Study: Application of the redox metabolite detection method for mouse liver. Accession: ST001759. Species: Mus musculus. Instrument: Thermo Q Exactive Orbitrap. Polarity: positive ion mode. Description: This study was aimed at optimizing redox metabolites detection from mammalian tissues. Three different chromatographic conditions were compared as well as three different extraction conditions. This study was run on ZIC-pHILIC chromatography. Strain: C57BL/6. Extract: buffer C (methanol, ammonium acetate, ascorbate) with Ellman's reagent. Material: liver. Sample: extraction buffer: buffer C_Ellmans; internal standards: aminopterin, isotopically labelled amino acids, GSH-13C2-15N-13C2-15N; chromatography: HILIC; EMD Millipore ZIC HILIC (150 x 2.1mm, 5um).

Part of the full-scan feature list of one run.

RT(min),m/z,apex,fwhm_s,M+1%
5.21,126.091,2.3e4,10,-
5.24,138.043,1.3e5,22,-
5.24,764.521,4.5e4,12,-
5.24,766.691,3.7e4,42,-
5.24,145.986,3.3e4,86,-
5.24,626.535,3.0e4,21,-
5.24,439.382,2.9e4,9,-
5.24,185.117,2.9e4,37,-
5.24,284.295,2.8e4,10,-
5.24,795.725,2.4e4,13,-
5.26,492.405,1.3e5,260,-
5.26,437.345,8.8e4,190,-
5.26,441.946,7.7e4,77,-
5.26,74.098,6.1e4,46,-
5.26,546.464,5.6e4,113,-
5.26,116.107,4.0e4,205,-
5.26,155.154,3.9e4,170,-
5.26,475.953,2.9e4,21,-
5.26,740.675,2.9e4,29,-
5.26,369.351,2.7e4,33,-
5.26,336.105,2.6e4,12,-
5.26,128.071,2.5e4,31,-
5.26,797.741,2.1e4,13,-
5.26,343.188,2.0e4,12,-
5.29,231.097,4.4e4,43,-
5.29,305.171,2.8e4,32,-
5.29,444.405,2.5e4,11,-
5.29,112.051,2.2e4,12,-
5.31,510.311,3.5e4,49,-
5.31,638.571,2.9e4,15,-
5.34,809.740,2.3e4,12,-
5.36,785.586,1.1e5,8,-
5.36,288.253,3.3e4,29,-
5.36,172.141,3.2e4,45,-
5.39,242.284,3.1e4,31,-
5.39,236.060,2.6e4,11,-
5.39,191.111,2.5e4,36,-
5.41,422.384,2.8e4,12,-
5.44,431.384,7.7e4,190,-
5.44,111.055,5.1e4,32,-
5.44,449.294,3.7e4,91,-
5.44,128.071,2.7e4,14,-
5.44,378.358,2.5e4,20,-
5.44,346.310,2.4e4,15,-
5.44,300.201,2.3e4,27,-
5.46,173.092,1.4e5,23,-
5.46,209.092,4.7e4,23,-
5.46,463.147,4.1e4,48,-
5.46,188.129,2.8e4,45,-
5.46,279.180,2.7e4,24,-
5.46,230.175,2.4e4,18,-
5.49,173.165,6.9e4,214,-
5.49,214.253,3.9e4,194,-
5.49,180.159,3.1e4,27,-
5.49,125.096,3.0e4,18,-
5.49,496.421,3.0e4,15,-
5.49,154.086,3.0e4,24,-
5.49,141.051,2.8e4,27,-
5.49,191.128,2.8e4,14,-
5.49,416.215,2.7e4,11,-
5.51,416.373,1.0e5,177,27
5.51,228.098,7.7e4,27,-
5.51,129.066,4.6e4,36,-
5.51,357.283,4.2e4,74,-
5.51,319.284,2.8e4,24,-
5.51,738.659,2.8e4,11,-
5.51,837.771,2.7e4,32,-
5.51,170.118,2.5e4,15,-
5.51,426.210,2.2e4,8,-
5.54,121.028,4.2e4,29,-
5.56,580.323,5.0e4,79,-
5.59,211.169,3.9e4,36,-
5.59,535.265,3.7e4,18,-
5.59,123.080,3.1e4,15,-
5.59,322.258,3.0e4,33,-
5.59,612.181,3.0e4,14,-
5.59,682.597,3.0e4,66,-
5.59,118.065,2.9e4,18,-
5.59,220.178,2.9e4,51,-
5.59,439.382,2.7e4,21,-
5.59,235.154,2.3e4,18,-
5.61,159.077,3.1e4,35,-
5.61,410.186,2.8e4,12,-
5.61,142.086,2.7e4,35,-
5.61,196.126,2.5e4,26,-
5.61,444.308,2.4e4,23,-
5.61,240.180,2.3e4,12,-
5.64,388.987,4.7e4,24,-
5.66,217.107,2.6e4,27,-
5.66,200.201,2.0e4,18,-
5.69,806.941,6.9e4,23,-
5.71,139.112,3.9e4,325,-
5.74,410.969,1.3e5,23,-
5.74,139.075,3.1e4,21,-
5.74,277.237,3.0e4,33,-
5.74,657.584,2.5e4,9,-
5.74,127.075,2.4e4,20,-
5.74,336.105,2.4e4,18,-
5.76,204.132,9.1e4,17,-
5.76,76.076,5.1e4,17,-
5.76,317.149,3.3e4,27,-
5.76,155.082,3.3e4,32,-
5.76,432.951,3.2e4,11,-
5.76,115.075,3.2e4,56,-
5.79,127.061,4.3e4,26,-
5.79,275.258,3.9e4,82,-
5.79,159.157,2.9e4,8,-
5.79,550.217,2.5e4,9,-
5.81,372.066,7.3e4,95,-
5.81,489.360,3.7e4,170,-
5.81,368.008,3.6e4,23,-
5.81,207.080,3.3e4,18,-
5.81,242.284,3.3e4,15,-
5.81,378.357,3.2e4,23,-
5.81,685.202,2.9e4,26,-
5.84,224.084,9.2e4,11,-
5.84,294.227,6.4e4,318,-
5.84,165.051,5.0e4,20,-
5.86,202.119,1.0e5,18,-
5.86,85.028,1.0e5,12,-
5.86,204.136,8.6e4,6,-
5.86,264.155,8.5e4,12,-
5.86,342.177,7.8e4,20,-
5.86,205.121,6.8e4,18,-
5.86,137.053,6.5e4,14,-
5.86,181.029,6.2e4,21,-
5.86,202.071,6.0e4,12,-
5.86,362.218,5.9e4,11,-
5.86,116.071,5.1e4,29,-
5.86,373.061,4.9e4,21,-
5.86,204.107,4.7e4,6,-
5.86,186.112,4.6e4,21,-
5.86,156.077,4.1e4,35,-
5.86,230.113,4.1e4,20,-
5.86,309.042,4.0e4,24,-
5.86,157.134,3.8e4,222,-
5.86,442.939,3.8e4,68,-
5.86,72.081,3.0e4,50,-
5.86,185.117,2.9e4,38,-
5.86,340.268,2.7e4,23,-
5.89,118.080,1.6e5,14,-
5.89,432.087,1.6e5,12,-
5.89,130.086,1.2e5,39,-
5.89,410.105,1.1e5,11,-
5.89,184.061,8.4e4,8,-
5.89,455.162,6.0e4,11,-
5.89,709.022,5.4e4,17,-
5.89,168.123,3.7e4,137,-
5.89,332.005,3.6e4,90,-
5.89,96.044,3.4e4,15,-
5.89,163.079,3.3e4,20,-
5.89,226.097,3.2e4,90,-
5.89,473.102,3.0e4,134,-
5.89,233.113,2.6e4,11,-
5.91,204.133,1.6e5,15,21
5.91,308.047,6.8e4,23,-
5.91,145.050,6.2e4,21,-
5.91,137.039,5.0e4,24,-
5.91,186.185,4.4e4,151,-
5.91,137.003,3.9e4,17,-
5.91,172.097,3.3e4,11,-
5.91,183.102,3.0e4,9,-
5.91,334.338,3.0e4,15,-
5.91,372.319,2.8e4,11,-
5.94,537.168,1.4e5,26,-
5.94,137.051,1.4e5,18,-
5.94,137.040,1.2e5,12,-
5.94,332.096,1.2e5,24,-
5.94,204.110,7.6e4,20,-
5.94,106.086,6.9e4,20,-
5.94,372.151,5.1e4,20,-
5.94,188.092,4.8e4,14,-
5.94,173.056,4.3e4,42,-
5.94,614.483,4.2e4,148,-
5.94,270.279,3.0e4,11,-
5.94,166.107,2.5e4,9,-
5.96,270.085,6.3e4,21,-
5.96,256.263,5.5e4,214,-
5.96,204.200,4.6e4,18,-
5.96,395.043,4.6e4,14,-
5.96,119.035,4.4e4,20,-
5.96,265.180,4.3e4,151,-
5.96,257.077,4.1e4,33,-
5.96,357.188,4.0e4,20,-
5.96,319.284,3.5e4,17,-
5.96,333.300,3.4e4,77,-
5.96,87.100,3.1e4,8,-
5.96,122.060,3.0e4,51,-
5.96,422.384,2.6e4,23,-
5.99,137.041,1.3e5,18,-
5.99,313.052,1.0e5,21,-
5.99,92.110,6.8e4,20,-
5.99,137.050,6.0e4,27,-
5.99,535.265,2.7e4,9,-
5.99,125.096,2.7e4,9,-
5.99,158.190,2.4e4,12,-
6.02,118.096,6.3e4,17,-
6.02,118.075,5.9e4,18,-
6.02,364.136,4.4e4,204,-
6.02,186.149,4.0e4,292,-
6.02,226.159,3.8e4,264,-
6.02,285.083,3.7e4,11,-
6.02,191.111,2.9e4,32,-
6.02,170.118,2.9e4,15,-
6.02,91.054,2.6e4,14,-
6.02,156.102,2.5e4,14,-
6.04,374.063,6.6e4,186,-
6.04,117.139,5.4e4,53,-
6.04,473.177,5.3e4,9,-
6.04,280.105,3.7e4,181,-
6.04,99.055,3.6e4,66,-
6.04,283.129,3.4e4,30,-
6.04,752.514,3.1e4,41,-
6.04,277.237,2.8e4,45,-
6.04,416.214,2.5e4,20,-
6.07,118.120,1.5e5,11,-
6.07,167.107,5.5e4,229,-
6.07,306.300,4.1e4,165,-
6.07,759.220,4.0e4,6,-
6.07,138.091,3.5e4,20,-
6.09,118.094,1.1e5,15,-
6.09,153.091,5.5e4,51,-
6.09,200.165,4.4e4,190,-
6.09,101.060,4.1e4,211,-
6.09,140.068,4.0e4,12,-
6.09,107.070,3.8e4,242,-
6.09,550.217,3.8e4,15,-
6.09,123.081,3.6e4,69,-
6.09,185.092,3.0e4,41,-
6.09,288.191,3.0e4,11,-
6.09,196.126,2.5e4,24,-
6.09,346.310,2.3e4,12,-
6.12,118.093,1.6e5,14,-
6.12,358.980,7.6e4,179,-
6.12,417.040,7.3e4,226,-
6.12,118.072,6.5e4,17,-
6.12,462.925,6.1e4,72,-
6.12,176.139,5.8e4,18,-
6.12,497.133,5.4e4,23,-
6.12,479.149,4.8e4,6,-
6.12,758.220,3.9e4,312,-
6.12,337.143,3.3e4,35,-
6.12,177.091,3.3e4,24,-
6.12,161.092,3.2e4,30,-
6.12,712.643,2.9e4,33,-
6.12,444.308,2.6e4,20,-
6.12,116.017,2.6e4,9,-
6.14,104.053,4.5e4,18,-
6.14,421.322,4.0e4,196,-
6.14,519.116,3.8e4,17,-
6.14,619.162,3.5e4,18,-
6.14,682.595,3.1e4,8,-
6.14,247.227,3.1e4,68,-
6.14,87.044,3.0e4,20,-
6.17,118.121,1.2e5,21,-
6.17,244.191,4.9e4,212,-
6.17,360.977,4.3e4,219,-
6.17,146.060,3.5e4,21,-
6.17,621.439,3.4e4,68,-
6.17,305.303,3.3e4,36,-
6.17,822.753,3.0e4,30,-
6.17,149.013,2.7e4,9,-
6.17,111.092,2.5e4,11,-
6.17,135.081,2.4e4,17,-
6.19,102.055,1.2e5,33,-
6.19,171.076,1.2e5,17,-
6.19,192.050,9.8e4,33,-
6.19,84.044,6.8e4,17,-
6.19,449.294,3.4e4,84,-
6.19,685.203,3.3e4,11,-
6.19,249.061,2.8e4,18,-
6.19,312.120,2.6e4,14,-
6.19,158.068,2.6e4,8,-
6.22,129.066,1.1e5,17,-
6.22,362.211,3.9e4,62,-
6.22,810.599,3.2e4,54,-
6.22,280.162,2.9e4,17,-
6.22,686.200,2.4e4,15,-
6.24,189.074,9.5e4,20,-
6.24,227.043,5.9e4,17,-
6.24,147.076,5.1e4,20,-
6.24,400.305,4.7e4,154,-
6.24,493.408,4.5e4,235,-
6.24,155.054,4.1e4,14,-
6.24,90.055,3.5e4,17,-
6.24,173.119,3.0e4,36,-
6.24,477.398,2.9e4,26,-
6.24,251.070,2.7e4,11,-
6.24,483.408,2.6e4,9,-
6.24,874.783,2.4e4,9,-
6.24,557.246,2.2e4,21,-
6.27,129.139,4.2e4,56,-
6.27,170.970,3.5e4,11,-
6.27,239.128,3.2e4,15,-
6.27,404.236,2.8e4,35,-
6.27,185.154,2.6e4,15,-
6.27,405.300,2.4e4,14,-
6.29,121.040,5.7e4,80,-
6.29,118.065,3.5e4,104,-
6.29,126.066,2.7e4,17,-
6.29,378.358,2.7e4,24,-
6.29,346.310,2.2e4,12,-
6.32,244.933,2.7e4,15,-
6.32,96.044,2.4e4,17,-
6.32,112.076,2.3e4,14,-
6.32,813.683,1.9e4,11,-
6.34,665.465,3.3e4,69,-
6.34,174.112,3.0e4,38,-
6.34,794.721,2.7e4,21,-
6.34,100.039,2.3e4,9,-
6.37,316.175,4.4e4,17,-
6.37,220.199,2.2e4,15,-
6.37,167.154,1.9e4,11,-
6.39,203.103,1.2e5,18,-
6.39,170.118,2.8e4,23,-
6.42,436.304,3.3e4,14,-
6.42,759.221,2.8e4,81,-
6.42,336.105,2.1e4,14,-
6.44,158.045,3.0e4,11,-
6.47,146.081,2.9e4,20,-
6.47,270.315,2.4e4,14,-
6.47,112.087,2.2e4,11,-
6.49,112.051,3.6e4,21,-
6.49,222.098,3.0e4,38,-
6.49,142.086,2.9e4,23,-
6.49,180.159,2.7e4,30,-
6.49,619.163,2.2e4,12,-
6.49,445.120,1.9e4,30,-
6.52,319.136,4.7e4,15,-
6.52,295.129,3.4e4,18,-
6.52,218.114,3.0e4,11,-
6.52,158.190,2.5e4,12,-
6.52,145.986,2.4e4,15,-
6.52,239.128,2.0e4,12,-
6.54,244.093,3.4e4,21,-
6.54,226.081,2.6e4,51,-
6.57,159.076,1.1e5,20,-
6.57,141.066,1.0e5,21,-
6.57,838.163,4.4e4,23,-
6.57,191.103,3.4e4,21,-
6.57,287.221,2.9e4,63,-
6.57,207.018,2.4e4,9,-
6.57,251.070,2.3e4,27,-
6.57,221.074,1.9e4,17,-
6.59,196.980,6.6e4,29,-
6.59,285.200,2.6e4,44,-
6.59,356.221,2.1e4,9,-
6.59,657.585,2.0e4,11,-
6.59,189.149,2.0e4,11,-
6.62,111.092,2.7e4,35,-
6.62,139.075,2.7e4,26,-
6.62,157.122,2.5e4,42,-
6.62,294.122,1.9e4,18,-
6.64,111.055,4.7e4,35,-
6.64,685.202,3.0e4,75,-
6.64,159.065,2.6e4,21,-
6.67,229.154,6.8e4,18,-
6.67,205.118,6.5e4,17,-
6.67,148.025,6.4e4,149,-
6.67,178.035,3.9e4,251,-
6.67,159.157,3.8e4,66,-
6.67,115.075,3.1e4,62,-
6.67,277.180,2.9e4,54,-
6.67,229.199,2.7e4,32,-
6.67,417.377,2.3e4,30,-
6.67,135.080,2.3e4,11,-
6.67,164.136,2.1e4,12,-
6.67,127.087,2.0e4,20,-
6.69,451.007,8.4e4,17,-
6.69,170.165,4.8e4,99,-
6.69,187.108,4.1e4,26,-
6.69,340.972,3.7e4,27,-
6.69,190.972,3.0e4,24,-
6.69,200.201,2.6e4,17,-
6.69,874.783,2.6e4,23,-
6.69,457.158,2.5e4,14,-
6.69,416.215,2.3e4,17,-
6.69,273.253,2.3e4,26,-
6.69,196.126,2.1e4,15,-
6.69,332.279,2.1e4,17,-
6.69,136.076,1.9e4,21,-
6.69,422.384,1.9e4,18,-
6.72,261.144,6.7e4,18,-
6.72,242.284,2.7e4,48,-
6.72,343.188,2.1e4,15,-
6.72,372.319,2.1e4,23,-
6.74,153.041,3.0e4,17,-
6.74,464.144,2.6e4,32,-
6.74,370.432,2.3e4,39,-
6.74,185.154,2.2e4,26,-
6.74,164.107,2.0e4,27,-
6.77,282.083,3.3e4,15,-
6.77,550.217,3.1e4,32,-
6.77,220.133,3.1e4,68,-
6.77,195.061,2.8e4,21,-
6.77,367.143,2.7e4,15,-
6.77,154.086,2.6e4,63,-
6.77,156.077,2.2e4,14,-
6.77,444.308,2.2e4,18,-
6.77,682.597,1.7e4,14,-
